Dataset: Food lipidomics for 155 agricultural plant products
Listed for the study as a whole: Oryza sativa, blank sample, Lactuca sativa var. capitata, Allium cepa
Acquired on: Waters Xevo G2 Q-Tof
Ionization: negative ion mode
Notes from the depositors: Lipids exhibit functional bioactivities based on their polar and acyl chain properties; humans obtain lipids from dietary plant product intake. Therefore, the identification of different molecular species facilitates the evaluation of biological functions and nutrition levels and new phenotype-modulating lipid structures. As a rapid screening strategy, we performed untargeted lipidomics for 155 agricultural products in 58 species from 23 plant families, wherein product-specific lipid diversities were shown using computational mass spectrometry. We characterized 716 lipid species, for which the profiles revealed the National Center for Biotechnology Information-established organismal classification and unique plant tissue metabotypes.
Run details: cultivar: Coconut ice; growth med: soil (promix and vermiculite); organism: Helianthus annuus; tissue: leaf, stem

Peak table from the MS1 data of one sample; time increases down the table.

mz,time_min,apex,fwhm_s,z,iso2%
699.4797,2.88,1.9e2,1,-,-
944.5913,2.89,5.3e2,3,1,-
759.4846,2.89,3.9e2,3,-,-
694.4597,2.89,2.7e2,2,-,-
320.7198,2.89,2.1e2,2,-,-
199.8078,2.89,1.7e2,3,-,-
697.4728,2.90,4.8e2,2,-,-
669.4487,2.90,3.8e2,3,-,-
945.5844,2.90,3.2e2,2,-,-
144.9228,2.90,1.6e2,2,-,-
859.5506,2.90,1.5e2,2,-,-
840.5391,2.90,4.3e2,6,-,-
858.5597,2.92,3.6e2,2,-,-
195.8105,2.92,6.4e2,2,-,-
500.3218,2.92,2.9e2,2,-,-
320.7133,2.92,2.4e2,2,-,-
790.5259,2.92,2.1e2,2,-,-
949.5029,2.92,2.7e2,1,-,-
597.3167,2.92,2.2e2,2,-,-
849.5316,2.92,2.0e2,4,-,-
858.5114,2.93,2.0e2,3,-,-
313.2732,2.93,1.5e2,4,-,-
869.5039,2.93,4.2e2,4,-,-
831.4842,2.93,1.6e2,2,-,-
997.5742,2.94,3.1e2,2,-,-
529.3480,2.94,1.8e2,3,-,-
1597.3455,2.94,1.6e2,3,1,-
142.8828,2.94,2.0e2,4,-,-
514.3148,2.94,1.9e2,2,-,-
219.8427,2.95,3.9e2,4,-,-
829.4865,2.95,2.2e2,3,-,-
162.8390,2.95,1.5e2,3,-,-
843.4981,2.95,6.8e2,4,-,-
774.4917,2.95,4.2e2,3,1,-
435.3516,2.95,2.9e2,3,-,-
949.5163,2.96,4.7e2,2,-,-
123.0551,2.96,1.8e2,2,-,-
949.5012,2.96,6.3e2,2,-,-
513.3056,2.96,2.3e2,4,-,-
672.4764,2.96,2.2e2,1,-,-
